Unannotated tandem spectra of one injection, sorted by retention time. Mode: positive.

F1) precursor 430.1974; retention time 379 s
m/z: 110.070 116.070 144.079 158.083 171.092 174.058 202.056 227.155 229.155 230.159 298.176 316.166 391.208 419.203
I(rel): 695 872 102 214 235 489 111 426 1000 107 553 211 188 209

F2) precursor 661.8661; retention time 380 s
m/z: 101.070 229.156 230.114 244.129 245.113 246.117 298.176 345.714 397.245 475.788 496.313 497.316 583.323 661.869
I(rel): 52 30 33 30 1000 106 31 35 61 36 108 32 79 33

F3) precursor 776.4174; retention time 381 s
m/z: 215.139 229.154 230.114 244.129 245.113 246.117 296.196 331.161 583.322 584.324 626.349 707.407 725.417 726.420
I(rel): 66 71 144 45 1000 149 61 64 140 56 54 80 263 139

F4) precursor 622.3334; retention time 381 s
m/z: 116.070 169.133 197.128 212.102 229.155 230.157 245.114 281.149 296.197 376.225 395.193 395.264 606.314 622.339
I(rel): 136 168 244 127 1000 104 185 118 223 99 118 109 95 497

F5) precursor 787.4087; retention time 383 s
m/z: 116.069 129.103 183.150 199.145 213.123 215.139 229.155 230.114 244.130 245.113 274.091 326.205 582.551 787.420
I(rel): 414 189 189 181 239 366 1000 772 600 822 217 282 181 307

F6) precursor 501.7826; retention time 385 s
m/z: 136.075 155.082 185.165 213.160 217.134 229.155 230.158 245.129 286.177 376.223 383.230 384.231 399.203 501.788
I(rel): 289 110 446 387 170 1000 103 172 189 120 572 114 146 105

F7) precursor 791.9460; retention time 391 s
m/z: 116.070 211.144 229.154 230.114 245.114 326.209 428.215 635.352 635.854 692.884 693.385 693.888 788.442 791.953
I(rel): 358 175 586 298 216 356 328 226 241 1000 752 397 297 351

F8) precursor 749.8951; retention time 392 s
m/z: 116.069 120.080 155.081 169.134 183.149 211.143 215.139 229.154 230.114 233.132 244.127 245.114 326.208 383.229
I(rel): 375 194 193 184 332 410 510 1000 432 326 366 205 373 176

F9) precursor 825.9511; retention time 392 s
m/z: 199.107 227.103 230.113 244.130 296.197 331.161 344.181 345.185 395.265 583.324 626.350 707.407 725.417 726.419
I(rel): 77 230 179 167 101 168 1000 177 102 209 131 135 537 218

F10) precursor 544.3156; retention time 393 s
m/z: 116.069 120.080 127.086 155.081 173.129 200.140 201.123 211.144 215.138 229.154 300.192 326.207 383.226 544.318
I(rel): 1000 101 201 322 245 129 211 87 144 761 226 171 257 430

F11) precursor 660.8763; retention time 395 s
m/z: 169.134 197.128 199.108 227.102 229.118 295.189 296.196 342.181 344.181 345.185 395.265 425.265 583.322 660.882
I(rel): 59 93 78 270 62 55 174 48 1000 155 178 55 98 54

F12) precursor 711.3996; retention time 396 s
m/z: 199.108 227.103 229.118 247.129 298.176 344.182 345.185 397.244 475.790 496.312 497.317 583.323 584.327 711.404
I(rel): 82 257 53 44 54 1000 182 121 53 225 67 137 42 43

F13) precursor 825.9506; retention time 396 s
m/z: 227.102 229.155 230.113 244.129 245.114 331.161 344.182 345.185 360.192 583.323 707.401 707.889 725.418 726.419
I(rel): 199 137 165 299 100 163 1000 134 197 186 167 112 497 227

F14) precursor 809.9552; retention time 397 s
m/z: 197.127 200.140 215.139 228.134 229.154 230.114 244.129 263.139 264.142 360.192 361.195 362.199 459.261 638.352
I(rel): 20 31 25 24 25 21 24 136 24 1000 207 34 57 24

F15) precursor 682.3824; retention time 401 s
m/z: 116.069 229.155 230.113 231.117 263.140 344.182 360.192 361.195 388.256 453.246 454.252 653.360 678.393 682.389
I(rel): 63 147 1000 125 131 80 742 209 83 68 66 131 76 72

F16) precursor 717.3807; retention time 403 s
m/z: 169.133 245.113 246.116 310.140 381.213 409.208 455.265 480.282 508.276 509.278 583.323 584.325 607.345 608.347
I(rel): 82 1000 118 72 100 289 77 57 340 83 258 80 207 81

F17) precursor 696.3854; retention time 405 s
m/z: 200.139 228.134 245.113 246.117 342.181 414.219 455.265 516.808 580.838 583.323 584.327 630.371 630.874 696.393
I(rel): 221 178 1000 135 60 72 54 59 57 170 65 73 73 68

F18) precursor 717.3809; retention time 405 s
m/z: 169.134 200.138 229.155 244.129 245.113 246.117 381.213 409.208 455.265 508.276 583.323 584.328 607.345 608.350
I(rel): 80 121 129 92 1000 116 76 200 81 337 270 112 219 107

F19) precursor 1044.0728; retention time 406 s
m/z: 245.113 246.116 342.181 355.161 356.146 373.172 455.265 472.292 583.323 584.327 827.425 828.428 829.432 1044.080
I(rel): 1000 99 25 30 21 71 36 21 153 52 230 100 27 26

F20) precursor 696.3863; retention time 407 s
m/z: 200.139 228.134 245.113 246.116 342.181 414.220 455.264 580.837 581.339 583.323 584.327 630.373 630.873 696.392
I(rel): 255 158 1000 108 60 81 62 84 55 187 81 116 81 87

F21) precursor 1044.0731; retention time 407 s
m/z: 245.113 246.117 342.181 355.162 356.145 373.173 455.266 583.323 584.326 827.425 828.428 829.430 865.471 1044.075
I(rel): 1000 108 26 29 18 72 30 151 48 252 94 30 21 32

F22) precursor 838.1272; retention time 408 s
m/z: 245.113 246.116 342.181 373.172 453.244 455.265 583.323 584.326 638.351 653.361 654.364 827.425 828.429 838.131
I(rel): 1000 114 40 31 41 39 140 57 34 153 63 67 27 46

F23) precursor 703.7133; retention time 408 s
m/z: 200.139 228.134 229.155 245.114 425.210 425.711 467.274 627.674 628.005 628.338 630.370 632.997 633.335 703.716
I(rel): 972 679 209 1000 719 344 168 241 195 226 210 422 308 228

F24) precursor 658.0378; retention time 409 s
m/z: 245.113 246.116 342.181 414.219 414.721 424.749 474.282 523.818 524.318 573.349 573.853 583.323 584.326 658.044
I(rel): 1000 96 62 96 58 64 65 141 107 198 92 186 67 79

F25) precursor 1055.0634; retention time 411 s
m/z: 200.140 228.133 230.112 245.113 246.118 308.197 373.171 583.323 818.956 828.422 941.008 941.504 942.006 1055.065
I(rel): 338 176 98 1000 141 158 109 108 145 98 366 384 185 166

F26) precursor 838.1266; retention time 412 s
m/z: 245.113 246.116 342.182 373.172 453.244 455.265 583.323 584.326 638.351 653.360 654.364 827.423 828.429 838.133
I(rel): 1000 113 31 35 36 30 159 46 34 197 73 59 34 89

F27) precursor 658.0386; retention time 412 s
m/z: 229.155 245.114 246.117 326.209 342.181 414.219 474.283 523.815 524.320 573.350 573.850 583.324 584.329 658.046
I(rel): 61 1000 147 60 85 126 95 114 83 161 140 189 68 81

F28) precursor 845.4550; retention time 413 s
m/z: 215.140 229.155 245.113 246.117 344.182 453.246 583.323 622.335 622.842 623.343 653.361 654.366 843.395 845.456
I(rel): 71 53 1000 91 63 99 77 66 49 54 126 61 652 101

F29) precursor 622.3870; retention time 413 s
m/z: 116.071 120.080 229.155 233.165 242.148 244.128 261.159 275.170 326.212 388.257 492.316 492.820 493.318 622.392
I(rel): 103 333 161 344 95 107 133 201 86 279 220 105 91 1000

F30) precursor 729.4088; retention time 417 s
m/z: 200.139 227.102 228.134 344.181 345.184 463.754 464.254 467.274 580.838 581.340 583.323 630.371 630.873 729.415
I(rel): 404 182 364 1000 147 232 134 134 219 129 283 385 204 198

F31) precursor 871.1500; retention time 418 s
m/z: 227.103 340.161 342.182 344.181 345.185 453.245 455.265 472.239 583.323 584.326 638.347 653.360 654.364 871.154
I(rel): 153 39 53 1000 167 59 48 47 213 73 52 301 100 57

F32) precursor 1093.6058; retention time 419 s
m/z: 199.108 227.102 229.118 344.182 345.185 454.229 455.264 472.240 583.323 584.327 926.489 927.492 928.497 1093.609
I(rel): 29 107 27 1000 160 25 34 90 104 51 246 121 34 44

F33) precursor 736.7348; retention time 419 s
m/z: 200.139 228.133 245.114 344.182 474.745 475.245 516.808 630.371 630.872 660.694 661.031 666.022 666.356 736.742
I(rel): 1000 686 269 531 786 343 223 183 165 181 188 352 346 245

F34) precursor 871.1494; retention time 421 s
m/z: 227.103 342.181 344.181 345.185 453.245 455.264 583.323 584.327 638.349 653.360 654.363 842.980 843.485 871.155
I(rel): 124 42 1000 157 66 53 227 81 50 316 101 42 50 125

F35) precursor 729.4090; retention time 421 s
m/z: 118.086 200.139 227.102 228.134 344.182 345.184 463.753 464.256 467.275 580.837 583.324 630.370 630.872 729.414
I(rel): 150 482 248 355 1000 199 244 180 151 193 352 324 219 166

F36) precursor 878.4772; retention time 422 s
m/z: 173.128 227.103 245.113 344.182 345.185 453.246 474.743 583.325 653.361 654.362 671.873 672.372 816.758 878.484
I(rel): 74 98 111 1000 129 95 84 64 244 85 73 75 71 108

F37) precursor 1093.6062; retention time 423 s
m/z: 199.108 227.103 229.117 342.179 344.182 345.184 455.267 472.239 583.324 584.327 926.489 927.493 928.499 1093.606
I(rel): 37 99 26 31 1000 181 27 92 113 36 204 126 41 33

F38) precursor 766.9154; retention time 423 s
m/z: 116.069 212.103 215.138 229.155 230.116 245.114 326.206 344.185 345.182 409.208 439.290 508.276 583.326 607.342
I(rel): 152 163 194 968 192 332 226 1000 216 251 188 340 493 290

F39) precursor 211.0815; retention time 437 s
m/z: 115.053 116.055 138.128 140.049 142.065 154.073 166.065 167.062 168.068 169.076 170.079 192.069 193.076 194.080
I(rel): 257 47 83 146 69 46 109 253 124 1000 160 87 710 116

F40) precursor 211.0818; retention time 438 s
m/z: 98.059 115.053 138.126 140.048 142.065 154.073 166.065 167.061 168.067 169.076 170.079 192.068 193.076 194.078
I(rel): 48 316 47 144 78 39 59 261 178 1000 134 103 798 134

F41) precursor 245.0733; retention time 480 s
m/z: 95.082 98.059 103.054 120.079 126.039 130.999 145.075 154.072 159.095 162.974 166.994 168.917 203.086 220.087
I(rel): 218 807 302 1000 165 185 524 645 262 194 194 173 234 190

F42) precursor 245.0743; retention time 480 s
m/z: 95.084 96.089 98.059 120.081 123.005 142.039 145.074 153.067 153.893 154.075 165.135 166.094 203.083 215.114
I(rel): 181 109 342 1000 221 126 138 126 167 284 112 118 112 118

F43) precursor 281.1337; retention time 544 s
m/z: 107.084 115.054 135.080 155.058 191.086 192.093 193.097 202.077 203.085 204.092 205.100 219.080 220.088 221.092
I(rel): 195 107 99 74 584 873 153 248 330 165 174 98 1000 265

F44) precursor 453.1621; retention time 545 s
m/z: 127.034 132.108 136.976 147.117 175.033 204.962 213.124 235.052 308.293 321.137 329.995 335.206 359.796 453.167
I(rel): 59 73 59 95 92 81 66 66 66 64 59 62 64 1000

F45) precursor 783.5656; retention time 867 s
m/z: 301.141 393.297 394.300 395.303 413.266 414.269 415.272
I(rel): 31 1000 221 26 511 120 19

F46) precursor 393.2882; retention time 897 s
m/z: 100.933 130.054 149.023 150.027 158.964 175.033 191.005 198.131 226.951 281.172 390.219 390.312 391.226 391.322
I(rel): 70 78 1000 185 207 670 124 85 96 754 93 135 146 130

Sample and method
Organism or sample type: Photorhabdus or Xenorhabdus
MS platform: impact
Preparation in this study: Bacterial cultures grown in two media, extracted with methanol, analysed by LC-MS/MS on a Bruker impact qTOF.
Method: Bruker impact qTOF LC-MS/MS
Extract: methanol
Material: bacterial culture extract
Study: PhotoXeno Thai screen
Keywords: Thailand, Bacteria, Xenorhabdus, Photorhabdus
Accession: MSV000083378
